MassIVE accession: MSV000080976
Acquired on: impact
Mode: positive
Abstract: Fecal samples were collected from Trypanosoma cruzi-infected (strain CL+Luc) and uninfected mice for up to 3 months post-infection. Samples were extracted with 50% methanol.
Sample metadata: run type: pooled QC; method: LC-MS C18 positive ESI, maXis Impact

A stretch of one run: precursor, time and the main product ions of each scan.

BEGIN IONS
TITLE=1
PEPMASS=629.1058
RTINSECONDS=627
87.050 1
99.085 1
108.091 1
117.095 2
166.131 1
175.136 2
233.178 1
313.201 1
371.241 1
389.255 2
409.273 1
438.293 2
447.296 2
505.338 2
563.378 2
621.420 1
627.419 4
629.099 100
END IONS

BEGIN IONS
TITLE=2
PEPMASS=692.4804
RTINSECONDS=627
117.095 2
233.179 1
389.254 1
424.274 1
438.290 1
446.289 1
447.293 1
475.306 1
505.340 1
563.377 1
672.793 1
675.197 1
675.460 1
679.457 1
688.970 2
689.219 1
689.471 1
692.473 100
END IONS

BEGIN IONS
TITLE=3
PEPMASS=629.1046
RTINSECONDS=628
87.049 1
99.086 1
117.096 2
175.135 1
233.177 1
389.252 1
409.266 1
429.283 1
438.289 1
447.295 2
467.307 1
467.812 1
496.331 1
505.336 2
563.374 2
621.416 1
627.410 2
629.096 100
END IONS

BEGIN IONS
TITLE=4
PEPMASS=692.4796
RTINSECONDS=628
87.049 1
108.091 1
117.095 1
175.137 1
233.178 1
389.253 1
409.266 1
446.286 1
447.297 1
475.314 1
505.338 1
563.376 1
621.420 1
679.461 1
688.965 2
689.213 1
689.478 1
692.470 100
END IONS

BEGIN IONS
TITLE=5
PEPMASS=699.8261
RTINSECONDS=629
117.094 53
380.248 60
389.251 61
409.268 59
410.260 55
438.290 52
439.281 62
447.293 62
467.311 42
468.300 83
496.328 42
497.323 66
505.333 41
643.437 100
643.772 82
644.108 49
697.463 56
697.792 45
END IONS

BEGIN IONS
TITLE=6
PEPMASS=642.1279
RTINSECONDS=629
117.094 71
373.242 56
375.238 61
389.253 94
402.261 81
409.268 70
431.281 61
447.293 100
460.304 59
489.323 58
491.319 58
505.332 66
563.376 68
607.407 58
621.418 100
638.672 92
638.920 65
639.099 69
END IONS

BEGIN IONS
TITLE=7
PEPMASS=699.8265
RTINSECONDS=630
117.094 49
389.255 56
391.232 55
409.266 55
410.257 62
438.291 47
439.277 78
447.297 70
449.274 49
468.303 60
497.326 59
505.335 42
526.344 50
643.437 100
643.767 83
677.461 70
678.133 49
697.461 64
END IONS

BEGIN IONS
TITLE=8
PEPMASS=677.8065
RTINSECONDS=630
115.080 14
117.096 16
175.136 13
233.178 12
447.292 16
505.332 9
563.378 12
658.113 14
658.448 14
658.783 11
674.201 12
674.463 12
674.945 66
675.195 100
675.448 95
675.699 47
675.953 23
676.195 12
END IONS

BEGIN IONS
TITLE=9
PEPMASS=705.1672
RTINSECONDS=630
175.137 12
380.248 9
389.253 9
409.268 10
438.291 9
439.283 9
467.311 11
497.326 13
505.334 12
563.380 13
621.418 10
679.459 13
701.469 36
701.804 100
702.137 98
702.472 57
702.809 29
703.142 10
END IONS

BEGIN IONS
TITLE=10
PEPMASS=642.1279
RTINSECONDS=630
117.097 92
175.136 63
375.240 71
389.256 62
402.257 70
431.280 74
438.291 86
447.294 94
489.322 62
491.322 66
505.337 100
563.377 80
607.409 87
621.420 81
638.919 65
639.098 81
639.433 73
END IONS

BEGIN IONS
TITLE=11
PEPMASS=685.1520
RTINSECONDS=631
117.096 64
347.208 46
380.250 59
388.244 58
389.253 75
405.251 49
409.272 69
417.266 83
438.289 71
446.291 100
447.295 83
463.291 52
467.313 56
475.309 73
504.329 61
505.334 70
533.348 61
628.761 51
END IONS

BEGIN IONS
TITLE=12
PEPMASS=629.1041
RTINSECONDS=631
117.095 1
175.137 1
380.248 1
389.254 1
409.271 1
438.290 1
447.297 1
467.314 1
505.339 1
563.381 1
621.423 1
629.100 100
END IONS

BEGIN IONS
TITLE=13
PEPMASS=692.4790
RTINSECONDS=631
117.095 1
175.135 1
388.246 1
389.254 1
409.272 1
446.289 1
447.296 1
475.312 1
504.330 1
505.339 1
533.350 1
563.376 1
621.423 1
679.467 1
688.968 1
689.219 1
689.469 1
692.474 100
END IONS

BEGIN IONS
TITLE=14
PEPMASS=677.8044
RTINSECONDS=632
117.096 1
175.137 1
366.235 1
389.254 1
409.272 1
447.299 1
453.301 1
467.312 1
505.337 1
563.383 1
593.390 1
621.427 1
674.947 3
675.197 4
675.451 4
675.702 2
675.950 1
677.798 100
END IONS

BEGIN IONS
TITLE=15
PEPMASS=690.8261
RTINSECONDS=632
117.096 24
389.254 29
446.289 27
447.300 32
475.312 26
505.339 32
533.351 23
563.380 25
621.419 25
679.468 28
687.127 40
687.465 64
687.800 61
688.135 25
688.469 81
688.719 100
688.967 75
689.219 56
END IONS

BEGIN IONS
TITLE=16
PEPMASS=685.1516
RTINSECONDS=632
117.096 65
347.209 54
380.250 55
388.247 73
389.255 64
405.250 72
409.274 53
417.271 89
438.292 69
446.288 60
447.294 78
463.294 53
475.310 100
475.815 52
496.335 53
504.333 69
505.337 61
628.764 54
END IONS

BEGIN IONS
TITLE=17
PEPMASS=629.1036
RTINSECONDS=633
117.096 1
380.248 1
389.254 1
409.270 1
438.290 1
447.296 1
467.308 1
505.339 1
563.376 1
621.420 1
629.098 100
END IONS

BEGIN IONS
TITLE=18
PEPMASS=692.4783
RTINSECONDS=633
117.096 1
175.136 1
389.253 1
438.292 1
446.288 1
447.294 1
467.313 1
475.309 1
505.331 1
563.377 1
679.466 1
688.968 1
689.219 1
689.460 1
689.709 1
689.960 1
690.209 1
692.472 100
END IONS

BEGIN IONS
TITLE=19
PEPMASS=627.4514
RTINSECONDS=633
117.095 42
186.128 35
331.212 35
380.251 46
389.253 97
409.269 64
438.291 52
447.297 100
467.311 54
467.815 35
496.334 31
496.838 29
505.338 78
525.352 27
563.377 65
621.419 81
624.431 42
END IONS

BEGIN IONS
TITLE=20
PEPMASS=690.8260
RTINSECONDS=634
117.096 17
389.252 18
405.249 17
446.289 19
447.298 27
475.310 19
504.330 18
505.339 24
621.421 24
679.458 26
687.133 42
687.464 94
687.799 70
688.134 35
688.469 60
688.716 100
688.968 85
689.221 41
END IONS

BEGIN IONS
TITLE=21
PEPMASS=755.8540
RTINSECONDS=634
99.084 1
117.094 1
389.256 1
439.281 1
447.292 1
453.297 1
541.350 1
677.464 1
677.792 1
678.141 1
692.479 1
707.148 1
711.718 1
712.223 1
737.502 1
741.179 1
753.512 1
755.846 100
END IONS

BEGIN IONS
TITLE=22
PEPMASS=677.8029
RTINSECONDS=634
117.096 1
175.136 1
389.254 1
409.268 1
424.274 1
447.294 1
453.297 1
482.319 1
505.338 1
511.339 1
563.374 1
621.418 1
651.432 1
674.945 1
675.197 1
675.448 1
675.696 1
677.795 100
END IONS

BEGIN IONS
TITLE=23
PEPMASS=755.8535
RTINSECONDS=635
99.085 1
117.095 1
175.136 1
389.254 1
432.272 1
438.289 1
447.293 1
483.307 1
504.335 1
599.394 1
677.451 1
677.792 1
679.464 1
711.458 1
711.968 1
740.832 1
741.171 1
755.845 100
END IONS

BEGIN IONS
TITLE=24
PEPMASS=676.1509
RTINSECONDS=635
117.094 66
389.258 97
395.251 85
409.270 65
419.264 61
447.291 95
453.298 100
482.318 79
505.334 94
511.337 75
563.379 70
621.419 78
651.424 61
672.785 66
673.123 93
673.458 79
673.712 65
673.958 83
END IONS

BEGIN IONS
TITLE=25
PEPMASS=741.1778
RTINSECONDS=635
117.094 1
389.251 1
431.278 1
446.287 1
446.790 1
533.350 1
677.461 1
677.798 1
692.130 1
692.471 1
700.470 1
700.720 1
721.827 1
722.498 1
737.499 1
738.507 1
739.497 1
741.170 100
END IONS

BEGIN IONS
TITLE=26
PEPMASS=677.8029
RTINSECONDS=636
117.096 1
389.253 1
395.252 1
409.273 1
424.273 1
438.291 1
447.294 1
453.294 1
477.302 1
482.315 1
505.337 1
511.337 1
563.375 1
621.424 1
674.945 1
675.195 1
675.450 1
677.796 100
END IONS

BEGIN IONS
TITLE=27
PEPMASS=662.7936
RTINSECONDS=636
108.090 1
117.095 2
157.123 1
175.135 1
186.128 1
373.245 1
380.250 1
389.253 1
409.267 1
433.277 1
438.290 1
447.296 1
460.300 1
505.336 1
563.379 1
607.400 1
621.422 1
662.786 100
END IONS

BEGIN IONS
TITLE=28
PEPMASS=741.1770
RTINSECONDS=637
117.094 1
157.127 1
175.135 1
389.257 1
410.262 1
438.290 1
447.293 1
461.292 1
505.338 1
519.339 1
677.798 1
723.481 1
726.165 1
737.502 1
741.170 100
END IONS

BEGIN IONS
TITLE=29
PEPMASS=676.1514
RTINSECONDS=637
117.094 57
389.251 75
395.251 61
409.271 60
424.274 100
447.295 87
453.300 93
482.317 83
505.333 91
511.336 57
563.375 96
621.422 71
672.786 56
673.121 76
673.459 76
673.708 94
673.966 67
674.211 61
END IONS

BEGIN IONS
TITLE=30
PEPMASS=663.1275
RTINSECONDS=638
117.096 1
373.238 1
375.239 1
380.249 1
389.254 1
409.269 1
431.284 1
433.280 1
447.292 1
460.303 1
505.335 1
518.346 1
563.376 1
607.407 1
621.420 1
663.120 100
END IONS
